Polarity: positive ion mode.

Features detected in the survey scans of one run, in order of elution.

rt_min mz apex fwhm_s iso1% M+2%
1.87 136.062 2.2e4 2 - -
1.87 334.518 1.5e4 2 - -
1.87 668.031 9.3e3 2 - -
1.87 338.048 8.4e3 2 - -
1.87 388.011 7.9e3 2 36 -
1.87 263.357 7.4e3 2 - -
1.87 236.999 6.5e3 33 - -
1.87 346.036 3.4e4 2 12 -
1.87 112.051 3.4e4 2 - -
1.87 327.060 2.2e4 2 23 -
1.87 653.108 1.6e4 2 - -
1.88 152.057 5.2e4 2 - -
1.88 153.041 3.4e4 2 - -
1.88 354.030 2.4e4 2 25 -
1.88 556.002 9.5e3 2 - -
1.88 335.058 7.4e3 1 - -
1.88 413.205 6.1e3 3 - -
1.88 518.052 5.9e3 3 - -
1.88 669.106 2.1e4 2 19 -
1.88 307.064 1.4e4 2 - -
1.88 310.176 1.4e4 7 16 -
1.89 479.579 1.7e4 2 43 -
1.89 498.556 1.0e4 2 - -
1.89 636.756 6.5e3 3 - -
1.89 254.161 6.0e3 2 - -
1.90 188.068 1.3e4 3 - -
1.90 534.187 6.6e3 2 - -
1.90 779.852 6.4e3 2 - -
1.90 250.038 6.2e4 3 - -
1.90 369.114 5.0e4 2 17 -
1.90 149.060 4.7e4 3 9 -
1.90 102.048 4.4e4 2 - -
1.90 91.054 3.7e4 3 8 -
1.90 119.073 3.1e4 2 - -
1.90 93.070 2.1e4 3 12 -
1.90 77.039 2.1e4 3 8 -
1.90 131.049 2.1e4 2 13 -
1.90 267.029 1.5e4 3 - -
1.90 572.136 1.3e4 2 - -
1.90 654.093 1.3e4 2 24 -
1.90 302.001 1.3e4 3 - -
1.90 204.032 1.3e4 3 10 -
1.90 333.991 1.1e4 3 - -
1.90 117.058 1.0e4 3 - -
1.90 234.062 1.0e4 3 - -
1.90 453.065 7.4e3 2 23 -
1.90 391.093 6.7e3 2 - -
1.91 247.128 1.0e4 2 - -
1.92 550.119 1.1e4 2 - -
1.92 439.597 8.6e3 2 - -
1.92 294.538 8.3e3 2 - -
1.92 281.113 6.6e3 2 - -
1.92 589.138 1.8e4 2 22 -
1.92 279.096 1.0e4 2 19 -
1.93 306.052 1.9e4 2 22 -
1.93 462.102 1.3e4 2 17 -
1.93 367.151 4.2e4 3 18 -
1.93 336.069 3.5e4 2 10 8
1.93 617.200 1.8e4 2 - -
1.93 357.248 8.7e3 2 - -
1.93 440.095 7.7e3 3 - -
1.94 244.165 1.2e4 3 - -
1.94 483.278 7.4e3 2 51 -
1.94 472.282 7.1e3 2 - -
1.94 236.073 1.1e4 8 - -
1.95 459.599 5.9e3 1 - -
1.96 250.093 4.6e4 2 - -
1.96 240.102 2.1e4 2 - -
1.96 136.062 1.9e4 3 - -
1.96 262.083 6.1e3 2 - -
1.97 263.596 2.4e4 2 - -
1.97 574.132 2.3e4 3 22 -
1.97 342.166 1.6e4 3 22 -
1.97 574.127 2.3e4 2 22 -
1.97 306.544 1.2e4 1 28 -
1.98 305.086 2.8e4 2 13 -
1.98 310.128 1.1e4 3 13 -
1.98 328.697 6.7e3 2 49 -
1.98 590.121 6.4e3 1 - -
1.98 509.223 1.3e4 2 50 -
1.98 265.080 1.3e4 2 - -
1.98 137.046 7.9e3 2 - -
1.98 487.238 7.7e3 2 53 -
1.99 408.221 7.6e3 2 53 -
1.99 236.999 6.4e3 5 - -
2.00 218.974 6.1e3 4 - -
2.00 272.933 6.4e3 2 - -
2.01 364.873 4.3e4 2 56 -
2.01 381.699 8.6e3 2 - -
2.02 241.979 5.1e4 3 - -
2.02 88.951 3.2e4 1 - -
2.02 316.053 3.1e4 2 11 -
2.02 198.939 2.3e4 1 - -
2.02 318.875 1.2e4 2 - -
2.02 231.907 1.2e4 14 - -
2.02 77.037 1.2e4 1 - -
2.02 259.987 8.3e3 2 - -
2.02 337.200 7.7e3 2 - -
2.02 273.953 7.6e3 20 - -
2.02 167.013 1.9e4 119 - -
2.02 217.107 9.3e3 5 - -
2.03 315.678 2.7e4 1 - -
2.03 430.230 1.0e4 2 - -
2.03 255.945 9.9e3 17 - -
2.04 427.226 3.4e4 2 41 -
2.04 348.104 9.2e3 1 - -
2.04 407.690 6.6e3 2 - -
2.05 472.241 2.3e4 2 18 -
2.05 247.128 1.1e4 2 - -
2.05 255.598 6.4e3 1 - -
2.06 311.123 8.5e3 2 - -
2.06 137.046 6.9e3 2 - -
2.06 295.126 1.5e4 2 - -
2.06 358.695 1.1e4 2 57 -
2.06 276.181 5.9e3 2 - -
2.08 360.201 1.0e4 3 57 -
2.08 427.141 1.7e4 2 20 -
2.09 302.196 6.3e3 2 - -
2.10 172.309 7.5e3 1 - -
2.11 258.064 1.9e4 2 - -
2.11 242.100 1.5e4 2 - -
2.11 195.123 1.4e4 2 - -
2.11 233.077 1.1e4 2 - -
2.11 129.537 9.4e3 2 - -
2.11 150.051 7.4e3 2 - -
2.11 217.372 6.8e3 1 - -
2.11 202.107 6.4e3 2 - -
2.11 220.117 4.2e4 2 - -
2.11 138.541 7.5e3 2 - -
2.11 117.038 6.6e3 2 - -
2.12 255.945 9.8e3 11 - -
2.13 334.113 2.0e4 2 13 -
2.13 180.088 1.1e4 2 - -
2.13 255.942 9.6e3 3 - -
2.14 406.205 7.8e3 2 45 -
2.15 236.073 8.7e3 9 - -
2.15 450.264 7.1e3 2 52 -
2.15 247.128 4.0e4 2 - -
2.15 347.851 1.6e4 2 58 -
2.15 201.123 9.2e3 3 - -
2.15 521.268 8.5e3 2 56 -
2.15 344.685 6.4e3 2 - -
2.15 229.118 6.4e3 2 - -
2.15 126.994 6.0e3 12 - -
2.15 360.501 5.8e3 1 51 -
2.17 506.466 7.6e3 3 - -
2.17 506.256 6.2e3 3 - -
2.17 243.133 8.0e3 2 - -
2.17 275.107 7.9e3 2 - -
2.17 506.264 6.5e3 2 - -
2.17 506.667 5.9e3 2 - -
2.17 390.205 5.8e3 3 64 -
2.17 209.128 5.8e3 2 - -
2.18 315.044 1.4e4 2 - -
2.18 317.043 6.5e3 2 - -
2.19 272.936 6.4e3 4 - -
2.19 408.888 1.7e4 2 60 -
2.19 154.990 6.4e3 91 - -
2.20 207.111 1.5e4 2 - -
2.21 272.933 7.0e3 4 - -
2.22 316.148 2.1e4 2 - -
2.22 334.159 2.0e4 2 20 -
2.22 446.262 1.3e4 2 24 -
2.22 337.132 9.5e3 2 - -
2.22 593.325 7.7e3 2 47 -
2.22 403.560 6.5e3 2 51 -
2.22 402.189 6.0e3 2 - -
2.22 482.760 5.8e3 2 48 -
2.23 517.261 4.3e4 2 20 -
2.23 384.184 2.3e4 3 42 -
2.23 729.410 1.5e4 2 30 -
2.23 256.459 1.4e4 3 - -
2.23 630.345 1.3e4 2 - -
2.23 373.201 6.6e3 3 - -
2.23 384.188 2.2e4 3 44 -
2.23 430.705 1.3e4 2 44 -
2.23 356.209 9.8e3 2 - -
2.23 472.755 8.9e3 2 58 -
2.23 213.161 6.1e3 3 - -
2.24 302.198 5.6e4 2 15 -
2.24 485.356 1.1e4 2 - -
2.24 621.760 1.1e4 2 70 -
2.24 218.151 8.7e3 26 - -
2.25 185.013 1.1e4 1 - -
2.25 588.789 7.0e3 2 55 -
2.25 610.768 6.4e3 3 56 -
2.26 266.648 8.6e3 2 - -
2.26 390.212 6.6e3 2 - -
2.26 391.229 2.6e4 2 55 -
2.26 229.155 1.6e4 3 - -
2.26 270.191 6.1e3 3 - -
2.27 296.134 1.0e4 2 - -
2.27 476.761 1.7e4 3 55 -
2.27 318.176 1.4e4 2 55 -
2.28 476.756 1.6e4 3 59 -
2.28 157.083 2.1e4 2 - -
2.28 219.053 1.2e4 1 - -
2.28 255.942 9.3e3 4 - -
2.28 181.072 9.2e3 2 - -
2.29 340.684 1.4e4 3 - -
2.29 446.262 9.2e3 7 - -
2.29 500.926 8.8e3 2 72 -
2.29 236.999 7.4e3 27 - -
2.30 142.978 3.5e4 24 - -
2.30 298.098 3.5e4 2 14 -
2.30 239.149 2.1e4 3 - -
2.30 136.062 1.4e4 3 - -
2.30 277.103 9.5e3 2 - -
2.30 272.936 7.2e3 8 - -
2.30 544.059 6.7e3 2 - -
2.30 231.907 6.3e3 3 - -
2.31 375.188 1.0e4 3 - -
2.31 341.185 1.0e4 3 - -
2.31 230.141 8.5e3 2 - -
2.32 346.221 1.3e4 2 - -
2.32 348.176 1.2e4 2 - -
2.33 485.359 5.3e4 2 26 -
2.33 229.155 2.1e4 4 - -
2.33 148.113 1.3e4 2 12 -
2.33 117.059 5.9e4 2 - -
2.33 159.092 5.8e4 2 - -
2.33 143.074 5.8e4 1 - -
2.33 188.318 5.5e4 2 - -
2.33 132.081 5.1e4 2 10 -
2.33 115.055 4.6e4 2 - -
2.33 243.184 3.7e4 2 31 -
2.33 142.065 3.0e4 2 - -
2.33 227.081 2.7e4 2 - -
2.33 289.049 2.6e4 3 - -
2.33 130.065 2.6e4 2 14 -
2.33 160.076 1.4e4 2 - -
2.33 243.044 1.4e4 2 - -
2.33 306.038 1.1e4 2 - -
2.33 447.134 9.1e3 2 - -
2.33 284.068 7.9e3 2 - -
2.33 91.054 7.9e3 2 - -
2.33 373.000 6.9e3 2 - -
2.33 116.068 6.2e3 2 - -
2.33 435.238 6.0e3 2 37 -
2.34 622.074 1.2e4 2 91 -
2.34 498.063 1.0e4 2 - -
2.34 178.133 9.1e3 2 - -
2.34 497.862 7.3e3 2 - -
2.34 498.266 6.1e3 2 - -
2.34 622.329 1.6e4 2 - -
2.34 261.143 1.5e4 2 - -
2.35 416.247 1.3e4 2 35 -
2.35 279.092 8.5e3 16 - -
2.35 366.187 7.7e3 2 46 -
2.36 708.356 1.4e4 2 48 -
2.36 590.316 1.2e4 3 - -
2.36 566.892 1.2e4 2 - -
2.36 708.108 9.7e3 2 112 -
2.36 567.092 8.8e3 2 - -
2.36 590.057 8.7e3 3 - -
2.36 566.692 8.2e3 2 - -
2.37 708.366 1.1e4 3 - -
2.37 386.630 3.1e4 2 32 -
2.37 734.299 2.4e4 2 29 -
2.37 297.168 1.6e4 2 32 -
2.38 475.252 9.9e3 3 60 -
2.38 221.172 9.2e3 2 - -
2.38 577.261 8.8e3 2 - -
2.38 441.330 8.4e3 2 - -
2.38 165.049 7.6e3 3 - -
2.38 633.337 6.6e3 2 112 -
2.38 281.113 1.8e4 3 - -
2.38 475.507 1.2e4 3 - -
2.38 114.092 5.9e3 3 - -
2.39 143.997 2.5e4 69 - -
2.39 682.040 7.0e3 2 121 -
2.39 236.073 6.5e3 3 - -
2.39 400.969 1.1e4 2 38 -
2.40 437.262 4.2e4 2 43 -
2.40 534.292 1.4e4 2 90 -
2.40 692.037 1.0e4 2 28 -
2.40 459.244 7.2e3 2 44 -
2.40 692.382 1.1e4 2 - -
2.40 590.303 7.8e3 2 37 -
2.40 272.933 7.6e3 14 - -
2.40 692.712 6.0e3 2 - -
2.41 488.725 7.0e3 2 53 -
2.42 261.143 4.5e4 2 - -
2.42 442.559 3.4e4 2 75 -
2.42 547.621 9.5e3 2 90 -
2.42 160.987 8.5e3 126 - -
2.42 279.096 8.0e3 4 - -
2.42 676.343 7.1e3 3 - -
2.42 362.194 7.0e3 2 - -
2.42 390.185 5.9e3 2 - -
2.43 378.632 8.4e3 2 - -
2.43 718.304 6.3e3 2 - -
2.43 218.974 6.4e3 19 - -
2.44 283.175 3.3e4 2 - -
2.44 321.127 8.7e3 2 23 -
2.44 475.915 7.3e3 2 89 -
2.44 667.079 6.5e3 2 - -
2.44 533.863 6.3e3 2 - -
2.44 534.068 6.1e3 2 - -
2.44 155.154 2.8e4 2 11 -
2.44 686.315 1.5e4 2 - -
2.44 362.637 1.2e4 2 38 -
2.44 372.461 6.0e3 2 42 -
2.45 184.003 1.6e4 127 - -
2.45 316.211 1.7e4 2 21 -
2.45 255.945 9.8e3 13 - -
2.45 231.907 6.2e3 9 - -
2.45 126.992 5.9e3 6 - -
2.47 547.947 1.2e4 2 79 -
2.47 434.875 1.1e4 2 70 -
2.48 458.894 1.7e4 2 45 -
2.48 471.208 9.6e3 2 - -
2.48 470.721 6.1e3 2 - -
2.48 458.554 2.1e4 3 - -
2.48 477.561 1.9e4 3 85 -
2.48 301.118 1.3e4 4 - -
2.48 461.247 8.1e3 3 86 -
2.48 687.319 7.7e3 4 83 -
2.48 272.936 7.1e3 2 - -
2.48 471.534 6.3e3 2 48 -
2.49 384.772 1.0e4 2 - -
2.49 424.898 6.6e3 2 76 -
2.49 128.019 9.5e3 52 - -
2.49 522.289 7.7e3 2 49 -
2.50 174.021 1.8e4 2 - -
2.50 505.268 8.0e3 2 69 -
2.50 779.854 7.2e3 2 88 -
2.50 760.886 1.4e4 3 88 -
2.50 465.235 1.0e4 3 27 -
2.50 268.656 8.2e3 2 - -
2.51 520.238 2.1e4 3 92 -
2.51 344.180 7.1e3 2 - -
2.51 269.126 1.8e4 2 - -
2.51 585.370 1.1e4 2 36 -
2.51 364.184 7.1e3 2 - -
2.52 213.984 5.1e4 2 - -
2.52 241.979 4.7e4 2 - -
2.52 88.951 3.2e4 2 - -
2.52 316.052 2.5e4 1 - -
2.52 198.939 2.1e4 1 - -
2.52 285.101 1.6e4 1 - -
2.52 188.917 1.4e4 3 - -
2.52 429.253 1.3e4 2 - -
2.52 231.907 1.2e4 3 - -
2.52 120.080 1.1e4 3 - -
2.52 77.037 9.6e3 3 - -
2.53 523.234 4.9e4 2 78 -
2.53 392.678 4.8e4 2 41 -
2.53 765.368 4.8e4 2 78 -
2.53 392.929 4.2e4 2 - -
2.53 517.907 1.3e4 1 83 -
2.53 402.165 1.1e4 1 - -
2.53 535.878 1.0e4 2 - -
2.53 407.220 7.0e3 2 - -
2.53 488.283 6.7e3 2 - -
2.53 530.558 6.0e3 1 100 -
2.53 295.128 1.4e4 2 16 -
2.53 784.347 8.6e3 1 80 -
2.53 490.215 8.4e3 3 76 -
2.54 396.873 5.4e4 2 60 -
2.54 195.087 7.9e3 2 - -
2.54 409.519 7.2e3 2 - -
2.54 130.158 1.1e4 2 - -
2.54 594.800 1.0e4 2 62 -
2.54 263.138 9.0e3 2 - -
2.54 268.154 6.7e3 2 - -
2.55 560.257 8.7e3 2 79 -
2.56 327.200 4.1e4 2 15 -
2.56 344.227 2.4e4 2 14 -
2.56 481.224 1.1e4 2 47 -
2.56 365.153 7.3e3 2 - -
2.57 653.321 7.1e3 2 - -
2.57 519.248 6.0e3 3 - -
2.57 547.760 2.0e4 2 58 -
2.57 464.242 1.0e4 2 - -
2.57 378.158 9.2e3 2 46 -
2.57 372.219 8.0e3 4 50 -
2.58 358.199 1.5e4 2 - -
2.58 526.294 7.6e3 2 - -
2.58 526.041 6.4e3 3 71 -
2.58 272.933 8.2e3 3 - -
2.59 583.277 2.5e4 2 55 -
2.59 401.836 1.0e4 2 - -
2.59 472.286 8.2e3 3 43 -
2.59 246.170 3.1e4 2 - -
2.60 660.630 3.4e4 2 - -
2.60 661.059 3.0e4 2 - -
2.60 834.409 2.1e4 2 79 -
2.60 993.711 1.9e4 3 - -
2.60 792.251 1.8e4 2 - -
2.60 661.206 1.8e4 2 - -
2.60 578.427 1.7e4 2 - -
2.60 993.300 1.6e4 2 25 -
2.60 791.907 1.6e4 2 81 -
2.60 578.180 1.5e4 2 44 -
2.60 715.213 1.4e4 2 - -
2.60 660.488 1.3e4 2 28 -
2.60 578.559 1.3e4 2 - -
2.60 661.343 1.1e4 2 - -
2.60 594.441 1.1e4 3 - -
